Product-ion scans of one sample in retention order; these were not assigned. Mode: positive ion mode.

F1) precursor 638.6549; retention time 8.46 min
| m/z | rel. int. |
|---|---|
| 638.6556 | 100 |
| 621.5778 | 2 |
| 621.3178 | 23 |
| 621.2851 | 4 |
| 620.6254 | 5 |
| 620.6038 | 4 |
| 603.5327 | 19 |
| 565.2400 | 8 |
| 509.1799 | 7 |
| 339.2906 | 13 |
| 279.1133 | 2 |
| 267.2895 | 2 |
| 223.0498 | 2 |
| 59.0631 | 10 |

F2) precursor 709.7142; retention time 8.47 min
| m/z | rel. int. |
|---|---|
| 709.7108 | 100 |
| 622.6101 | 5 |
| 604.6066 | 11 |
| 586.5960 | 1 |
| 264.2714 | 2 |
| 236.2365 | 1 |
| 88.1125 | 17 |
| 59.0622 | 1 |

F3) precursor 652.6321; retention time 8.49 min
| m/z | rel. int. |
|---|---|
| 652.6392 | 100 |
| 635.6154 | 3 |
| 635.3726 | 3 |
| 634.6451 | 13 |
| 634.6066 | 8 |
| 617.6027 | 4 |
| 617.5646 | 4 |
| 617.5288 | 2 |
| 616.6201 | 2 |
| 339.2917 | 2 |
| 309.2708 | 4 |
| 264.2638 | 3 |
| 88.1131 | 5 |
| 59.0623 | 5 |

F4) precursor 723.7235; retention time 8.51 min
| m/z | rel. int. |
|---|---|
| 723.7251 | 23 |
| 706.5302 | 3 |
| 706.4851 | 4 |
| 664.4694 | 2 |
| 663.4509 | 100 |
| 624.6440 | 3 |
| 607.3895 | 27 |
| 551.3315 | 11 |
| 495.2699 | 10 |
| 370.3513 | 6 |
| 369.3504 | 5 |
| 102.1292 | 4 |
| 59.0635 | 4 |

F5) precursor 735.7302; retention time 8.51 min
| m/z | rel. int. |
|---|---|
| 735.7309 | 100 |
| 648.6239 | 6 |
| 630.6159 | 13 |
| 339.3019 | 1 |
| 282.2787 | 2 |
| 264.2712 | 1 |
| 262.2473 | 1 |
| 184.0746 | 1 |
| 88.1128 | 13 |

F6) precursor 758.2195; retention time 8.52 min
| m/z | rel. int. |
|---|---|
| 758.2205 | 100 |
| 503.1060 | 12 |
| 429.0878 | 7 |
| 415.0366 | 4 |
| 355.0688 | 4 |
| 341.0172 | 6 |
| 326.9654 | 1 |
| 295.1055 | 1 |
| 281.0500 | 14 |
| 266.9995 | 1 |
| 221.0836 | 3 |
| 207.0332 | 1 |
| 184.0728 | 10 |
| 147.0651 | 1 |

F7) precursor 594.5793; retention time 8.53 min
| m/z | rel. int. |
|---|---|
| 594.5852 | 100 |
| 577.5892 | 60 |
| 577.5586 | 27 |
| 577.5204 | 32 |
| 576.6066 | 13 |
| 487.0436 | 16 |
| 328.3221 | 25 |
| 311.3133 | 19 |
| 310.3094 | 51 |
| 282.2739 | 27 |
| 264.2716 | 11 |
| 252.2650 | 6 |
| 125.0953 | 6 |
| 59.0640 | 6 |

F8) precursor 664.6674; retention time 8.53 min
| m/z | rel. int. |
|---|---|
| 664.6702 | 100 |
| 647.6692 | 2 |
| 646.6423 | 2 |
| 629.5395 | 2 |
| 608.3962 | 13 |
| 606.6121 | 2 |
| 588.6219 | 1 |
| 552.3326 | 10 |
| 551.3298 | 3 |
| 496.2682 | 7 |
| 495.2639 | 4 |
| 440.2052 | 2 |
| 439.2028 | 1 |
| 59.0628 | 11 |

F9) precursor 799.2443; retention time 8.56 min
| m/z | rel. int. |
|---|---|
| 799.2466 | 100 |
| 797.0452 | 4 |
| 781.6448 | 6 |
| 687.5042 | 7 |
| 392.2882 | 40 |
| 391.2818 | 47 |
| 338.2866 | 8 |
| 338.2679 | 7 |
| 337.2875 | 6 |
| 337.2611 | 4 |
| 184.0716 | 40 |
| 167.0358 | 5 |
| 149.0244 | 13 |
| 59.0614 | 8 |

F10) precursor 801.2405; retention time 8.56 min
| m/z | rel. int. |
|---|---|
| 784.5282 | 5 |
| 783.6802 | 5 |
| 670.6048 | 3 |
| 660.6523 | 12 |
| 219.1734 | 19 |
| 184.0730 | 100 |

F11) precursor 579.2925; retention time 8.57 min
| m/z | rel. int. |
|---|---|
| 579.2908 | 17 |
| 301.1404 | 100 |

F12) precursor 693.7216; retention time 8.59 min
| m/z | rel. int. |
|---|---|
| 693.7169 | 100 |
| 676.5911 | 5 |
| 658.5867 | 19 |
| 630.6172 | 3 |
| 606.6202 | 10 |
| 579.5359 | 7 |
| 415.2722 | 18 |
| 414.2684 | 22 |
| 413.2643 | 9 |
| 396.3548 | 4 |
| 338.2759 | 4 |
| 302.1433 | 8 |
| 301.1364 | 6 |
| 88.1129 | 19 |

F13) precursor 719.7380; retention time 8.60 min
| m/z | rel. int. |
|---|---|
| 719.7373 | 100 |
| 702.6068 | 2 |
| 701.6742 | 3 |
| 701.5406 | 1 |
| 632.6290 | 11 |
| 604.5422 | 2 |
| 589.4617 | 1 |
| 589.4514 | 1 |
| 575.4237 | 1 |
| 441.2888 | 1 |
| 340.2878 | 2 |
| 283.2830 | 2 |
| 282.2762 | 2 |
| 88.1125 | 21 |

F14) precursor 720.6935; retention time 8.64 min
| m/z | rel. int. |
|---|---|
| 720.6979 | 100 |
| 703.7023 | 2 |
| 660.6224 | 2 |
| 644.6206 | 3 |
| 619.6646 | 1 |
| 605.5421 | 2 |
| 579.5294 | 17 |
| 442.3036 | 1 |
| 391.2957 | 1 |
| 369.3487 | 1 |
| 296.2926 | 1 |
| 184.0741 | 1 |
| 88.1144 | 2 |
| 59.0633 | 5 |

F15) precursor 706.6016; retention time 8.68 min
| m/z | rel. int. |
|---|---|
| 706.5939 | 100 |
| 689.6678 | 4 |
| 671.6448 | 3 |
| 671.5707 | 1 |
| 629.5538 | 4 |
| 547.4723 | 12 |
| 461.3646 | 2 |
| 435.3438 | 2 |
| 433.3188 | 2 |
| 411.3473 | 2 |
| 409.3403 | 2 |
| 385.3421 | 7 |
| 367.3345 | 2 |
| 263.2402 | 2 |

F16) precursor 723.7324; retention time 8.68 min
| m/z | rel. int. |
|---|---|
| 723.7305 | 100 |
| 721.4094 | 2 |
| 663.4504 | 16 |
| 636.6229 | 7 |
| 618.6187 | 14 |
| 607.3912 | 2 |
| 600.6166 | 2 |
| 551.3281 | 2 |
| 495.2668 | 1 |
| 370.3556 | 2 |
| 369.3527 | 2 |
| 264.2643 | 1 |
| 88.1127 | 20 |
| 59.0627 | 1 |

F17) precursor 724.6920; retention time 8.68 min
| m/z | rel. int. |
|---|---|
| 689.6044 | 15 |
| 680.5696 | 11 |
| 664.4575 | 75 |
| 637.6377 | 26 |
| 637.6117 | 21 |
| 619.6169 | 51 |
| 618.6353 | 19 |
| 618.6111 | 20 |
| 608.3976 | 17 |
| 601.6064 | 12 |
| 371.3604 | 15 |
| 369.3505 | 37 |
| 89.1172 | 13 |
| 88.1134 | 100 |

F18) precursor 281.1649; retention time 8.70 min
| m/z | rel. int. |
|---|---|
| 281.1642 | 24 |
| 207.0900 | 17 |
| 206.0882 | 6 |
| 205.0878 | 3 |
| 151.0282 | 100 |
| 150.0263 | 84 |
| 149.0229 | 57 |
| 123.0342 | 3 |
| 122.0320 | 3 |
| 121.0287 | 4 |

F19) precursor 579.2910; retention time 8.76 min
| m/z | rel. int. |
|---|---|
| 579.2919 | 19 |
| 301.1410 | 100 |

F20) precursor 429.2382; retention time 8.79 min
| m/z | rel. int. |
|---|---|
| 429.2404 | 100 |
| 383.3192 | 2 |
| 371.1674 | 2 |
| 233.1496 | 2 |
| 219.1442 | 2 |
| 205.1231 | 3 |
| 191.1067 | 2 |
| 177.0884 | 3 |
| 175.1171 | 2 |
| 165.0904 | 24 |
| 163.1107 | 5 |
| 137.0981 | 2 |
| 88.1151 | 2 |
| 59.0647 | 2 |

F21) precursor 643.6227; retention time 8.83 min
| m/z | rel. int. |
|---|---|
| 626.5808 | 2 |
| 608.5645 | 100 |
| 342.3064 | 14 |
| 341.3032 | 11 |

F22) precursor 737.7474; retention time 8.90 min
| m/z | rel. int. |
|---|---|
| 737.7482 | 100 |
| 650.6440 | 10 |
| 632.6314 | 22 |
| 614.6196 | 2 |
| 264.2682 | 3 |
| 88.1132 | 28 |

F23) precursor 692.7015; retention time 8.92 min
| m/z | rel. int. |
|---|---|
| 692.7021 | 100 |
| 675.5662 | 1 |
| 674.6379 | 4 |
| 657.5859 | 1 |
| 634.6439 | 3 |
| 414.2670 | 51 |
| 413.2658 | 31 |
| 393.3326 | 2 |
| 307.2635 | 2 |
| 302.1472 | 9 |
| 301.1415 | 14 |
| 59.0622 | 7 |

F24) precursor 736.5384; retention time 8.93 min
| m/z | rel. int. |
|---|---|
| 719.6020 | 28 |
| 719.5443 | 19 |
| 719.5026 | 63 |
| 701.5756 | 100 |
| 683.5597 | 17 |
| 635.6586 | 17 |
| 603.5243 | 36 |
| 439.3703 | 21 |
| 438.3680 | 28 |
| 437.3629 | 23 |
| 431.2745 | 26 |
| 179.0036 | 17 |
| 102.1272 | 31 |
| 74.0990 | 18 |

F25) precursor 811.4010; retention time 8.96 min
| m/z | rel. int. |
|---|---|
| 811.4053 | 100 |
| 808.8110 | 1 |
| 752.5740 | 1 |
| 709.3774 | 35 |
| 693.3390 | 1 |
| 600.5103 | 2 |
| 185.0754 | 1 |
| 184.0726 | 13 |

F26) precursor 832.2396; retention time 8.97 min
| m/z | rel. int. |
|---|---|
| 832.2404 | 100 |
| 773.4940 | 2 |
| 649.5215 | 2 |
| 577.1254 | 1 |
| 503.1091 | 4 |
| 429.0881 | 3 |
| 415.0368 | 2 |
| 355.0693 | 20 |
| 341.0171 | 2 |
| 295.1066 | 1 |
| 281.0503 | 6 |
| 266.9974 | 1 |
| 221.0834 | 3 |
| 147.0654 | 1 |

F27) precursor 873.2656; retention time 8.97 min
| m/z | rel. int. |
|---|---|
| 873.2603 | 100 |
| 856.7895 | 1 |
| 856.7170 | 1 |
| 815.6856 | 1 |
| 813.4388 | 1 |
| 786.6010 | 11 |
| 601.4997 | 1 |
| 600.4800 | 1 |
| 576.5247 | 1 |
| 185.0773 | 1 |
| 184.0725 | 5 |
| 59.0629 | 4 |

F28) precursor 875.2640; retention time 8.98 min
| m/z | rel. int. |
|---|---|
| 875.2668 | 100 |
| 808.4649 | 2 |
| 788.5988 | 5 |
| 690.6484 | 2 |
| 603.5438 | 2 |
| 602.5120 | 1 |
| 601.5320 | 1 |
| 578.5306 | 1 |
| 577.5157 | 1 |
| 576.5065 | 1 |
| 575.5057 | 3 |
| 575.4869 | 1 |
| 184.0719 | 2 |
| 59.0629 | 5 |

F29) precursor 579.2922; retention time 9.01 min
| m/z | rel. int. |
|---|---|
| 579.2897 | 18 |
| 301.1406 | 100 |

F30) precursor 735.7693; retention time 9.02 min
| m/z | rel. int. |
|---|---|
| 735.7689 | 5 |
| 718.6003 | 3 |
| 634.6437 | 2 |
| 576.5059 | 100 |
| 575.5012 | 22 |
| 548.4766 | 3 |
| 464.3835 | 3 |
| 463.3781 | 2 |
| 462.3659 | 19 |
| 461.3643 | 11 |
| 438.3654 | 13 |
| 437.3593 | 8 |

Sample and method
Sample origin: Homo sapiens
Clinical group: Normoglycemic
Material: plasma
Method: reversed-phase LC-MS QTOF positive mode
Neuropathy: no neuropathy
Dataset: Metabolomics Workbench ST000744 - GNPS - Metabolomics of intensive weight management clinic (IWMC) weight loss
